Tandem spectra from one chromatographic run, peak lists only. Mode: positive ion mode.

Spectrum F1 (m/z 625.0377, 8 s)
mass = [331.9528, 393.9701, 413.9775, 455.9877, 475.9930, 477.9881, 540.0057, 558.0154, 622.0289, 623.0322]
height = [172, 236, 180, 263, 288, 519, 1300, 422, 9999, 1654]

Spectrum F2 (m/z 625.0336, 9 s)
mass = [393.9703, 413.9753, 415.9723, 455.9883, 475.9948, 477.9893, 540.0049, 558.0167, 622.0288, 623.0319]
height = [225, 172, 165, 239, 236, 446, 1070, 395, 9999, 1817]

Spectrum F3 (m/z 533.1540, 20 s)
mass = [191.0381, 200.0420, 263.0599, 272.0652, 279.0365, 281.0682, 321.0492, 344.0868, 353.0905, 362.0970]
height = [4067, 3391, 2900, 3767, 1618, 2442, 1246, 2302, 3789, 9999]

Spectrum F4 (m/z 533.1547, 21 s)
mass = [191.0390, 200.0439, 263.0580, 272.0645, 279.0391, 281.0702, 321.0499, 344.0868, 353.0921, 362.0971]
height = [3654, 2986, 2241, 3474, 1373, 1876, 1297, 1116, 4057, 9999]

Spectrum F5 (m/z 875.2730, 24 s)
mass = [272.0667, 353.0915, 362.0962, 363.1024, 364.1052, 533.1552, 533.6565, 534.1491]
height = [263, 731, 9999, 1079, 350, 1025, 491, 195]

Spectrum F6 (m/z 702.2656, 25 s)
mass = [145.0481, 163.0599, 272.0619, 281.0714, 325.1110, 353.0923, 362.0969, 363.0961, 365.1052, 366.1123]
height = [393, 1377, 420, 254, 422, 649, 5073, 397, 9999, 180]

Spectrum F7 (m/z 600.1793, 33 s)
mass = [258.0677, 276.0739, 277.0738, 279.0382, 294.0865, 318.0852, 432.1243, 480.1363, 481.1413, 600.1765]
height = [1053, 3676, 875, 2107, 901, 702, 716, 9999, 2207, 1120]

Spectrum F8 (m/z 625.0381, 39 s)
mass = [393.9696, 415.9742, 455.9861, 475.9930, 477.9884, 540.0054, 541.0092, 558.0153, 622.0290, 623.0321]
height = [214, 154, 204, 240, 402, 1112, 158, 397, 9999, 1802]

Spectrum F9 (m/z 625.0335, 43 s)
mass = [393.9706, 413.9785, 415.9712, 455.9878, 475.9921, 477.9888, 540.0057, 558.0157, 622.0289, 623.0318]
height = [195, 171, 180, 178, 285, 459, 1128, 398, 9999, 1867]

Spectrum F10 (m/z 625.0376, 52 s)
mass = [393.9696, 413.9781, 455.9889, 475.9947, 477.9891, 540.0059, 541.0077, 558.0161, 622.0292, 623.0319]
height = [240, 189, 210, 292, 448, 1141, 164, 431, 9999, 1842]

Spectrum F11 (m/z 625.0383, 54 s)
mass = [393.9714, 413.9755, 415.9731, 455.9860, 475.9950, 477.9890, 540.0061, 558.0172, 622.0290, 623.0323]
height = [214, 146, 141, 214, 251, 399, 1059, 376, 9999, 1736]

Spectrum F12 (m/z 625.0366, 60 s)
mass = [393.9701, 415.9716, 455.9886, 475.9931, 477.9898, 540.0054, 541.0079, 558.0161, 622.0288, 623.0317]
height = [225, 162, 202, 264, 469, 1124, 145, 431, 9999, 1720]

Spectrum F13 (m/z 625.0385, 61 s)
mass = [393.9700, 413.9768, 415.9713, 455.9866, 475.9927, 477.9893, 540.0061, 558.0152, 622.0287, 623.0318]
height = [294, 210, 179, 243, 300, 524, 1299, 390, 9999, 1769]

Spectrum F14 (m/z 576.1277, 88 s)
mass = [192.0310, 210.0443, 218.0118, 228.0558, 236.0219, 254.0320, 327.1010, 397.0706, 415.0808, 416.0858]
height = [3176, 3650, 3134, 1875, 5541, 9999, 2607, 5746, 9066, 1750]

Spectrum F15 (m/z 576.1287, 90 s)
mass = [192.0351, 210.0441, 218.0126, 228.0544, 236.0226, 254.0330, 327.1010, 345.1118, 397.0714, 415.0802]
height = [2903, 3530, 2478, 2192, 5717, 9999, 3791, 2558, 4257, 8070]

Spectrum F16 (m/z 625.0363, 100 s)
mass = [393.9716, 415.9725, 455.9870, 475.9923, 477.9886, 540.0060, 541.0070, 558.0161, 622.0289, 623.0315]
height = [214, 192, 227, 275, 422, 1236, 195, 399, 9999, 1737]

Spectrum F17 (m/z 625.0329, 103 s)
mass = [393.9708, 413.9754, 455.9857, 475.9932, 477.9881, 540.0056, 541.0074, 558.0162, 622.0287, 623.0316]
height = [248, 174, 225, 281, 429, 1124, 188, 443, 9999, 1741]

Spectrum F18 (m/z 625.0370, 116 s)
mass = [393.9697, 413.9772, 415.9735, 455.9871, 475.9937, 477.9891, 540.0050, 558.0166, 622.0291, 623.0319]
height = [256, 180, 178, 236, 265, 487, 1236, 387, 9999, 1655]

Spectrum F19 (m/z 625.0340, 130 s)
mass = [393.9710, 415.9725, 455.9873, 475.9935, 477.9874, 540.0060, 541.0090, 558.0172, 622.0291, 623.0322]
height = [227, 143, 200, 267, 426, 1091, 157, 437, 9999, 1698]

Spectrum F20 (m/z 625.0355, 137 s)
mass = [393.9705, 415.9713, 455.9874, 475.9930, 477.9877, 540.0059, 541.0084, 558.0168, 622.0291, 623.0319]
height = [251, 165, 216, 278, 383, 1169, 166, 417, 9999, 1811]

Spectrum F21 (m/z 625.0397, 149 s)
mass = [393.9697, 413.9760, 455.9872, 475.9921, 477.9895, 540.0065, 541.0099, 558.0148, 622.0289, 623.0321]
height = [303, 187, 222, 322, 497, 1127, 180, 364, 9999, 1678]

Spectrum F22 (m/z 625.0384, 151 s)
mass = [393.9698, 413.9763, 415.9721, 455.9860, 475.9932, 477.9883, 540.0067, 558.0149, 622.0288, 623.0319]
height = [253, 160, 158, 212, 255, 464, 1134, 392, 9999, 1788]

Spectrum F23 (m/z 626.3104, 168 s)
mass = [393.9687, 476.9974, 477.9901, 478.9918, 540.0044, 541.0080, 559.0198, 622.0287, 623.0316, 624.0330]
height = [335, 282, 302, 578, 330, 1110, 350, 681, 9999, 2849]

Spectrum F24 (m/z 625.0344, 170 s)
mass = [393.9704, 413.9768, 415.9726, 455.9865, 475.9946, 477.9900, 540.0060, 558.0163, 622.0288, 623.0333]
height = [242, 191, 182, 238, 303, 469, 1233, 447, 9999, 1739]

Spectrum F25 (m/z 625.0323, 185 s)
mass = [393.9694, 413.9751, 455.9883, 475.9927, 477.9882, 540.0058, 541.0092, 558.0159, 622.0289, 623.0317]
height = [217, 180, 232, 252, 452, 1117, 164, 376, 9999, 1819]

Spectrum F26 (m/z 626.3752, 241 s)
mass = [393.9689, 476.9932, 477.9879, 478.9897, 540.0060, 541.0091, 559.0196, 622.0265, 623.0323, 624.0341]
height = [186, 243, 311, 362, 396, 1235, 433, 404, 9999, 2551]

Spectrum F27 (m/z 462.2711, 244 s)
mass = [70.0663, 86.0972, 136.0748, 233.1269, 235.1426, 239.1493, 261.1220, 402.2121, 405.7292, 434.2411]
height = [1905, 1778, 9999, 6567, 3388, 2895, 3015, 1783, 3083, 2081]

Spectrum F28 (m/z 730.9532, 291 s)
mass = [169.1330, 183.1486, 197.1275, 231.1683, 310.2126, 510.8032, 615.8752, 616.3724, 672.4163, 730.9551]
height = [9999, 2334, 7475, 2800, 2217, 3130, 3654, 3603, 2903, 4304]

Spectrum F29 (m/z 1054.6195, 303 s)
mass = [136.0751, 227.1740, 292.1283, 421.1719, 441.3067, 518.2969, 534.2549, 647.3395, 648.3442, 1054.6208]
height = [2607, 2956, 3613, 3029, 3403, 2254, 2110, 5844, 3081, 9999]

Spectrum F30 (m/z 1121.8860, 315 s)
mass = [136.0743, 169.1333, 185.1639, 197.1269, 213.1580, 231.1697, 310.2113, 441.3097, 730.9551, 731.4546]
height = [7074, 9999, 6523, 8852, 6435, 8520, 9032, 9076, 6469, 6889]

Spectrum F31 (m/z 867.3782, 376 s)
mass = [437.1942, 438.1966, 453.1671, 454.1703, 455.1687, 603.5333]
height = [1261, 293, 9999, 3000, 818, 157]

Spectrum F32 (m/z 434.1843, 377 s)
mass = [107.0864, 111.0448, 119.0839, 120.0877, 129.0583, 135.0813, 281.1356, 303.1166]
height = [2261, 920, 9999, 1047, 832, 6635, 793, 2593]

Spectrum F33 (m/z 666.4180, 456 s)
mass = [666.4164]
height = [9999]

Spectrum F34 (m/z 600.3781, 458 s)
mass = [133.0872, 487.2757, 600.3782]
height = [185, 260, 9999]

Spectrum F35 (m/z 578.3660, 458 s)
mass = [575.8542, 578.3644]
height = [215, 9999]

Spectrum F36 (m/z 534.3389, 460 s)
mass = [534.3374]
height = [9999]

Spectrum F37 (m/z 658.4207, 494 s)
mass = [485.1053, 658.4193]
height = [528, 9999]

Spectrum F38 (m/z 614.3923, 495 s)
mass = [614.3929]
height = [9999]

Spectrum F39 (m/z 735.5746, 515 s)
mass = [124.9996, 184.0725, 185.0744, 379.2834, 380.2882, 591.5372, 592.5347, 733.5569]
height = [470, 9999, 1092, 6010, 1885, 958, 349, 403]

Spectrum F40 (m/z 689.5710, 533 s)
mass = [184.0748, 411.3463, 433.3279, 439.3705, 461.3529, 495.4481, 517.4243, 689.5699]
height = [498, 1119, 826, 518, 560, 431, 416, 9999]

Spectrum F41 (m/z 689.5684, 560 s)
mass = [71.0888, 184.0727, 211.2041, 239.2354, 411.3478, 433.3236, 439.3795, 467.4101, 523.4740, 689.5706]
height = [356, 778, 393, 477, 939, 541, 898, 430, 569, 9999]

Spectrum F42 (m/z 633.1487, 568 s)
mass = [633.1493]
height = [9999]

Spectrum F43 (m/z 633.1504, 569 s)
mass = [223.0614, 285.0079, 287.0071, 300.0544, 357.0667, 423.3148, 493.4215, 633.1497]
height = [160, 133, 156, 122, 144, 124, 164, 9999]

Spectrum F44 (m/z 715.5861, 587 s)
mass = [184.0730, 339.2961, 411.3445, 412.3456, 433.3329, 493.4270, 575.5149, 577.5214, 579.5336, 715.5875]
height = [2179, 901, 635, 580, 372, 487, 381, 389, 609, 9999]

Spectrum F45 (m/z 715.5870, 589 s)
mass = [184.0732, 339.2897, 411.3507, 433.3299, 434.3326, 465.3876, 571.4737, 577.5209, 579.5378, 715.5862]
height = [1546, 478, 775, 469, 315, 315, 415, 427, 799, 9999]

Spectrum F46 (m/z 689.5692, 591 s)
mass = [184.0726, 411.3484, 412.3549, 433.3333, 439.3775, 461.3612, 523.4741, 524.4705, 545.4515, 689.5675]
height = [925, 1390, 485, 788, 526, 653, 502, 476, 591, 9999]

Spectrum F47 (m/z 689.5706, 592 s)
mass = [184.0726, 411.3451, 433.3325, 434.3333, 439.3796, 461.3593, 467.4006, 524.4748, 545.4579, 689.5690]
height = [782, 1526, 538, 424, 659, 675, 360, 319, 424, 9999]

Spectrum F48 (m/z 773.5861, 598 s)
mass = [184.0729, 185.0743, 591.5375, 629.5392, 631.5639, 632.5703, 633.5792, 715.5884, 716.5776, 770.5502]
height = [9999, 612, 520, 442, 4316, 1368, 594, 1304, 674, 469]

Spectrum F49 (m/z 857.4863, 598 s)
mass = [264.2674, 282.2797, 305.9792, 520.5080, 689.5699, 690.5704, 691.5793, 715.5822, 716.5977, 717.6004]
height = [5283, 767, 3132, 3493, 9999, 3188, 1055, 3022, 1183, 800]

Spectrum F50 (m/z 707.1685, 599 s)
mass = [184.0718, 225.0395, 299.0624, 301.0572, 355.0672, 356.0673, 357.0693, 359.0279, 707.1695]
height = [849, 125, 93, 105, 147, 113, 153, 83, 9999]

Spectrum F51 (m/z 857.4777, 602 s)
mass = [264.2678, 282.2787, 305.9790, 502.5007, 520.5096, 689.5704, 690.5723, 715.5846, 716.5870, 844.6119]
height = [9999, 1236, 2788, 1494, 6230, 7035, 3488, 2092, 1273, 1542]

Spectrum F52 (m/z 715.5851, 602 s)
mass = [184.0750, 411.3445, 433.3264, 465.3867, 549.4971, 571.4756, 572.4738, 577.5222, 579.5351, 715.5855]
height = [732, 732, 498, 240, 320, 690, 445, 286, 236, 9999]

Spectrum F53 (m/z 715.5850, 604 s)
mass = [184.0737, 411.3482, 433.3299, 437.3654, 571.4724, 572.4761, 577.5256, 578.5199, 579.5356, 715.5851]
height = [641, 659, 464, 300, 629, 374, 467, 310, 310, 9999]

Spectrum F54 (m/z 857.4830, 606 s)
mass = [264.2682, 305.9803, 441.2886, 520.5157, 689.5704, 690.5740, 691.5786, 715.5840, 716.5876, 857.4843]
height = [1798, 2597, 1055, 1241, 9999, 3989, 1078, 3488, 1999, 776]

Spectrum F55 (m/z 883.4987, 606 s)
mass = [173.9889, 216.0005, 283.0219, 305.9793, 306.9791, 411.3480, 715.5842, 716.5875, 717.5895, 756.5585]
height = [748, 828, 1302, 3681, 721, 889, 9999, 5620, 1756, 842]

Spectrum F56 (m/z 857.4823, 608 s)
mass = [305.9784, 411.3442, 441.2978, 442.3002, 689.5699, 690.5768, 691.5775, 692.5817, 715.5823, 716.5916]
height = [2834, 615, 3327, 1199, 9999, 4265, 1007, 579, 2690, 1659]

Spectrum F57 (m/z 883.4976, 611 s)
mass = [264.2674, 283.0199, 305.9800, 306.9825, 307.9801, 689.5699, 715.5886, 716.5886, 717.5843, 883.4975]
height = [1338, 672, 5786, 769, 672, 1108, 9999, 4279, 726, 1095]

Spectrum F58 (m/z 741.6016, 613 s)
mass = [184.0726, 265.2530, 597.4875, 598.4907, 599.4946, 605.5515, 606.5482, 738.5505, 739.5612, 741.6003]
height = [998, 605, 3484, 1959, 490, 9999, 647, 917, 654, 1621]

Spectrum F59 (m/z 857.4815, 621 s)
mass = [305.9771, 411.3511, 433.3323, 493.3595, 551.5138, 689.5688, 690.5720, 691.5697, 715.5930, 716.5938]
height = [696, 808, 661, 506, 533, 9999, 6152, 738, 1581, 901]

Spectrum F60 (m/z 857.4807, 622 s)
mass = [305.9782, 411.3389, 433.3270, 434.3320, 689.5711, 690.5719, 691.5726, 715.5861, 716.5932, 717.5920]
height = [1276, 600, 685, 404, 9999, 4958, 865, 1659, 1045, 404]

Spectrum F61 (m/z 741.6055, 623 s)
mass = [184.0714, 265.2552, 308.2936, 437.3599, 597.4892, 598.4897, 599.4937, 605.5505, 606.5638, 741.6015]
height = [1545, 695, 535, 526, 1911, 741, 507, 9999, 635, 4123]

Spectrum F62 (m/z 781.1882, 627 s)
mass = [146.9809, 184.0715, 357.0681, 577.5198, 599.4993, 600.5010, 715.5873, 723.4949, 724.5034, 781.1879]
height = [1456, 1180, 249, 712, 867, 342, 565, 1023, 334, 9999]

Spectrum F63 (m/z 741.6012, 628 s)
mass = [149.0440, 167.0553, 225.0421, 281.0513, 299.0614, 359.0301, 415.0321, 597.4875, 605.5504, 741.6014]
height = [1308, 1570, 1778, 1116, 4616, 2447, 1128, 1116, 9999, 6298]

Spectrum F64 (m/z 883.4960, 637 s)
mass = [173.9880, 195.0843, 215.9997, 305.9788, 433.3354, 689.5674, 715.5847, 716.5911, 717.5872, 741.5941]
height = [398, 342, 588, 887, 489, 441, 9999, 5048, 1200, 529]

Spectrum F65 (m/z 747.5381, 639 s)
mass = [184.0724, 265.2527, 339.2906, 411.3424, 605.5513, 606.5573, 607.5582, 689.5665, 690.5770, 691.5793]
height = [1305, 967, 646, 665, 9999, 4643, 1330, 3374, 1822, 579]

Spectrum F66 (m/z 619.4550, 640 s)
mass = [321.2393, 393.9699, 415.9725, 455.9846, 475.9934, 477.9897, 531.4030, 540.0085, 558.0161, 619.4548]
height = [1717, 1506, 1068, 1511, 1471, 2927, 1244, 7070, 2275, 9999]

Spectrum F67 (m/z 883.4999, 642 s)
mass = [173.9877, 195.0914, 305.9812, 433.3269, 459.3469, 599.4860, 715.5849, 716.5863, 717.5909, 741.5917]
height = [442, 405, 654, 303, 471, 303, 9999, 6000, 1315, 485]

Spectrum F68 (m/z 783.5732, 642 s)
mass = [146.9801, 184.0720, 577.5249, 599.5000, 715.5869, 716.5882, 717.5984, 723.4938, 724.4960, 783.5649]
height = [2790, 9999, 1000, 2257, 5449, 2087, 854, 1286, 901, 1181]

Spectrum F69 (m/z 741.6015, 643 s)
mass = [265.2481, 437.3622, 438.3621, 459.3440, 603.5390, 605.5488, 625.5153, 741.6011]
height = [504, 655, 402, 663, 451, 1213, 377, 9999]

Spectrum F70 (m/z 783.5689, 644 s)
mass = [146.9817, 184.0725, 577.5167, 599.5022, 600.5055, 715.5861, 716.5890, 717.5953, 723.4968, 783.5709]
height = [3332, 9999, 1395, 2430, 965, 7167, 3237, 1023, 2018, 1767]

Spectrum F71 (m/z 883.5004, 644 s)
mass = [305.9757, 411.3483, 433.3304, 437.3607, 599.5029, 715.5850, 716.5883, 717.5917, 718.5995, 741.5994]
height = [698, 318, 408, 343, 336, 9999, 4174, 1449, 597, 748]

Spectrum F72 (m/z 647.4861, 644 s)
mass = [293.2083, 319.2233, 320.2245, 327.2475, 419.2752, 529.3819, 557.4113, 644.4496, 645.4709, 647.4850]
height = [862, 1048, 730, 700, 558, 1166, 480, 495, 9999, 3889]

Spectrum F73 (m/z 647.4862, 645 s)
mass = [293.2077, 319.2210, 321.2379, 327.2508, 419.2786, 473.3224, 521.3880, 557.4153, 645.4706, 647.4873]
height = [510, 1225, 628, 633, 716, 602, 1210, 1102, 9999, 4553]

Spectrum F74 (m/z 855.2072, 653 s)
mass = [299.0577, 355.0687, 356.0734, 357.0704, 359.0252, 689.5677, 690.5716, 715.5913, 716.5887, 855.2079]
height = [340, 903, 605, 624, 298, 1155, 585, 709, 475, 9999]

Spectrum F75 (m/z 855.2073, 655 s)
mass = [355.0721, 356.0725, 357.0677, 359.0331, 371.0969, 689.5685, 690.5720, 715.5853, 716.5862, 855.2027]
height = [893, 734, 509, 472, 483, 2937, 1321, 1095, 1036, 9999]

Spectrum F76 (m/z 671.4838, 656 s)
mass = [184.0744, 291.7831, 317.2086, 318.2096, 319.2193, 527.3675, 669.5754, 671.4854]
height = [997, 681, 2296, 829, 541, 583, 534, 9999]

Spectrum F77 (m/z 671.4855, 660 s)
mass = [317.2075, 318.2101, 319.2209, 355.2864, 443.2799, 444.2841, 561.4561, 583.4324, 584.4350, 671.4857]
height = [1557, 464, 428, 625, 1136, 388, 254, 1033, 495, 9999]

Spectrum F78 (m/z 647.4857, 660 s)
mass = [291.1907, 293.2073, 321.2391, 327.2544, 355.2789, 475.3412, 531.4051, 532.4036, 645.4724, 647.4863]
height = [565, 517, 1750, 645, 398, 963, 1201, 476, 3318, 9999]

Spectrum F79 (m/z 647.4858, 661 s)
mass = [293.2086, 321.2408, 327.2545, 355.2898, 475.3445, 531.4042, 532.4033, 533.4218, 645.4682, 647.4866]
height = [690, 995, 592, 359, 710, 731, 375, 351, 2042, 9999]

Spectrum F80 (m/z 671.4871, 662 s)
mass = [184.0696, 317.2090, 319.2215, 443.2725, 583.4400, 629.3707, 630.3676, 669.4070, 671.4855]
height = [613, 1313, 593, 633, 760, 1993, 913, 507, 9999]

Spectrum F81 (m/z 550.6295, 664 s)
mass = [550.6298]
height = [9999]

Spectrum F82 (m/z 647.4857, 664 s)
mass = [293.2089, 321.2397, 327.2589, 419.2765, 447.3072, 531.3977, 559.4338, 560.4343, 645.4680, 647.4854]
height = [634, 1243, 404, 371, 679, 342, 766, 443, 305, 9999]

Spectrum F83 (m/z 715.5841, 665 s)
mass = [409.3295, 411.3459, 412.3553, 431.3243, 433.3303, 437.3628, 577.5220, 605.5482, 712.4839, 715.5857]
height = [617, 496, 253, 342, 630, 531, 402, 630, 290, 9999]

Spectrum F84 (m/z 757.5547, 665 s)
mass = [184.0726, 236.2368, 405.3029, 411.3455, 433.3317, 573.4864, 689.5681, 690.5722, 691.5815, 757.5453]
height = [9999, 746, 765, 759, 832, 496, 7323, 4931, 814, 526]

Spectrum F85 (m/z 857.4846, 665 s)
mass = [383.3172, 405.2977, 601.5233, 689.5689, 690.5771, 691.5690, 715.5832, 716.5952]
height = [504, 531, 544, 9999, 5209, 1173, 537, 780]

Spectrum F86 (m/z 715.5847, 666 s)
mass = [409.3306, 411.3488, 431.3196, 433.3244, 434.3383, 437.3661, 549.4067, 605.5448, 649.4880, 715.5850]
height = [679, 1017, 347, 353, 344, 329, 259, 679, 262, 9999]

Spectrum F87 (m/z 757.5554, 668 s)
mass = [184.0728, 405.2962, 411.3400, 689.5700, 690.5737, 691.5832]
height = [9999, 485, 470, 5239, 3825, 812]

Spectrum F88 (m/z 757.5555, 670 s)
mass = [146.9836, 184.0724, 185.0738, 383.3261, 579.5388, 689.5700, 690.5707, 691.5820, 755.5334]
height = [666, 9999, 626, 544, 871, 7924, 4272, 1034, 728]

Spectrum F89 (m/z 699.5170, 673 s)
mass = [173.0772, 293.2104, 319.2202, 419.2856, 549.4151, 611.4506, 645.3662, 646.3691, 699.5157]
height = [1532, 516, 589, 694, 1233, 522, 9999, 4836, 6786]

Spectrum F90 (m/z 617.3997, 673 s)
mass = [393.9688, 415.9706, 439.3746, 455.9892, 475.9895, 477.9891, 540.0057, 549.4124, 550.4161, 558.0178]
height = [2137, 1858, 2544, 2480, 1947, 3396, 7353, 9999, 4250, 4172]

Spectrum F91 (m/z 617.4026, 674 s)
mass = [413.9745, 415.9709, 439.3800, 455.9884, 461.3574, 477.9922, 540.0056, 549.4116, 550.4214, 558.0162]
height = [1857, 2807, 3198, 2372, 1857, 3276, 8285, 9999, 2871, 5039]

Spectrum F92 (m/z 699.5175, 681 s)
mass = [291.1976, 293.2075, 317.2070, 319.2240, 409.3283, 417.2666, 583.4376, 611.4575, 612.4713, 699.5178]
height = [881, 375, 542, 775, 408, 370, 390, 372, 329, 9999]

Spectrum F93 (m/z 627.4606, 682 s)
mass = [327.2542, 433.3305, 561.4518, 562.4461, 563.4350, 624.0272, 625.3961, 627.4616]
height = [1020, 615, 1703, 514, 797, 865, 540, 9999]

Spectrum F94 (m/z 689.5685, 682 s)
mass = [293.2050, 383.3138, 405.2679, 405.2974, 411.3497, 579.5309, 599.4585, 686.4388, 687.5179, 689.5693]
height = [689, 724, 507, 608, 664, 1384, 684, 2629, 9999, 9984]

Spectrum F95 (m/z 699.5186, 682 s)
mass = [291.1929, 293.2075, 317.2088, 319.2294, 417.2629, 419.2746, 471.3042, 611.4584, 612.4733, 699.5169]
height = [1566, 677, 708, 420, 594, 259, 362, 756, 314, 9999]

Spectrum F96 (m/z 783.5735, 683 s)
mass = [146.9820, 184.0731, 411.3472, 433.3253, 577.5241, 715.5838, 716.5886, 717.5861, 723.4953, 783.5663]
height = [517, 1875, 457, 585, 521, 9999, 4101, 778, 470, 615]

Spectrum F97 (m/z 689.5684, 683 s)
mass = [279.1927, 319.2227, 383.3187, 405.2598, 405.2988, 445.2870, 599.4627, 686.4379, 687.5171, 689.5651]
height = [721, 611, 511, 439, 449, 472, 616, 1036, 9999, 4602]

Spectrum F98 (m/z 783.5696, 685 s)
mass = [146.9823, 184.0724, 411.3514, 433.3265, 599.5003, 627.5359, 715.5844, 716.5888, 717.5947, 783.5773]
height = [829, 2095, 732, 608, 818, 582, 9999, 5908, 1588, 592]

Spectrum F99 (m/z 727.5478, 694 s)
mass = [293.2060, 317.2081, 321.2379, 447.3071, 577.4417, 637.4874, 639.5037, 685.4420, 725.5355, 727.5482]
height = [566, 737, 341, 345, 555, 479, 537, 591, 4079, 9999]

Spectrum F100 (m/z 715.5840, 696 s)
mass = [409.3323, 411.3416, 431.3171, 433.3269, 577.4445, 578.4432, 605.5472, 627.5345, 713.5320, 715.5855]
height = [1200, 914, 556, 1209, 2118, 900, 468, 428, 4392, 9999]

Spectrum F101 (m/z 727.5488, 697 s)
mass = [317.2079, 321.2401, 407.3153, 447.3086, 577.4427, 578.4409, 639.4954, 685.4330, 725.5333, 727.5483]
height = [431, 1184, 466, 810, 1758, 615, 546, 427, 1592, 9999]

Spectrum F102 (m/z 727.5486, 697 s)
mass = [319.2194, 321.2415, 447.3109, 577.4444, 578.4480, 611.4632, 639.4907, 686.4402, 725.5321, 727.5491]
height = [356, 1122, 457, 1864, 629, 348, 420, 384, 2193, 9999]

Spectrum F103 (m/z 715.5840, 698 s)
mass = [317.2068, 409.3297, 411.3466, 412.3487, 577.4424, 578.4493, 605.5527, 627.5383, 713.5302, 715.5822]
height = [571, 711, 458, 510, 4943, 1207, 687, 486, 3764, 9999]

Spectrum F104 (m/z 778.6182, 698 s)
mass = [90.9777, 146.9800, 158.9633, 226.9503, 577.4391, 599.5109, 715.5854, 723.4946, 775.6021, 778.6158]
height = [876, 443, 1438, 582, 592, 464, 1278, 422, 541, 9999]

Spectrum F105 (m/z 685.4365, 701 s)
mass = [685.4360]
height = [9999]

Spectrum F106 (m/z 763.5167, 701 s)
mass = [59.0612, 97.0777, 101.0707, 102.0738, 184.0735, 603.4506, 760.5812, 761.5927]
height = [326, 315, 9999, 1041, 4277, 303, 412, 392]

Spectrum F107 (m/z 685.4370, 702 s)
mass = [685.4364]
height = [9999]

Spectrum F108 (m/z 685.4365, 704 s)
mass = [685.4362]
height = [9999]

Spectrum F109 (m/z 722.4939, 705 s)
mass = [495.2660, 496.2712, 551.3279, 552.3314, 607.3898, 608.3932, 663.4572, 664.4590, 685.4363, 686.4402]
height = [1784, 521, 1961, 812, 1459, 674, 1015, 575, 9999, 2766]

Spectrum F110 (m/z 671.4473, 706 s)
mass = [90.9773, 293.2085, 299.2221, 321.1992, 409.3295, 431.3184, 493.4269, 603.4604, 604.4638, 605.4664]
height = [444, 684, 518, 390, 440, 352, 708, 9999, 3996, 721]

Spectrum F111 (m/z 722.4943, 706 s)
mass = [319.2214, 409.3280, 445.2911, 495.2706, 551.3292, 607.3925, 639.4969, 664.4558, 685.4359, 686.4402]
height = [2053, 799, 1091, 1069, 1327, 1130, 782, 883, 9999, 2993]

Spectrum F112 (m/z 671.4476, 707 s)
mass = [293.2071, 299.2187, 321.2035, 383.3164, 409.3271, 419.2782, 587.4589, 603.4597, 604.4627, 605.4658]
height = [1332, 468, 594, 666, 529, 510, 851, 9999, 3737, 770]

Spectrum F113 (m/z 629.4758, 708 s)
mass = [325.2380, 327.2539, 349.2341, 491.4083, 519.4431, 541.4242, 563.4661, 564.4725, 627.4640, 629.4753]
height = [318, 844, 717, 511, 735, 346, 1658, 524, 336, 9999]

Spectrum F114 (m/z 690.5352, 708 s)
mass = [293.2031, 321.2411, 601.4836, 603.4609, 629.4720, 630.4796, 687.4381, 687.5227, 688.4692, 690.5317]
height = [1002, 1538, 1531, 1002, 1588, 850, 2791, 1153, 983, 9999]

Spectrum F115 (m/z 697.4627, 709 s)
mass = [293.2059, 319.2254, 327.2549, 409.3304, 419.2716, 445.2914, 613.4814, 629.4750, 630.4789, 631.4821]
height = [1618, 2580, 751, 608, 801, 975, 2196, 9999, 5034, 881]

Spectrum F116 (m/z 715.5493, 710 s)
mass = [307.2244, 321.2434, 433.2930, 627.4889, 629.4885, 630.4766, 649.4995, 655.4933, 713.5255, 715.5486]
height = [604, 542, 1232, 776, 499, 548, 868, 530, 1214, 9999]

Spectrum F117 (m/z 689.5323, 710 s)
mass = [293.2073, 321.2407, 447.3035, 601.4828, 629.4716, 630.4802, 686.4437, 686.8010, 687.4427, 689.5319]
height = [529, 835, 363, 982, 818, 428, 1976, 539, 859, 9999]

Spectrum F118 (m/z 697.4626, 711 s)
mass = [293.2082, 319.2294, 383.3166, 419.2798, 445.2872, 519.4402, 613.4789, 629.4754, 630.4773, 631.4799]
height = [2544, 1456, 624, 837, 988, 972, 1940, 9999, 4253, 1024]

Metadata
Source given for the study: food fermentation metagenome
MS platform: maXis
Preparation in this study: Ethanol extraction (FoodOmics protocol); C18 reversed-phase UHPLC on a Bruker maXis Impact QTOF, positive polarity, LC-MS and LC-MS/MS.
Method: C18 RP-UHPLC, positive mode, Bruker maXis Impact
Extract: ethanol
Material: organic high vitamin D cow milk
Treatment: unfermented milk
Study: Qiime2 Metabolomics Plugin - Tutorial - Longitudinal Data
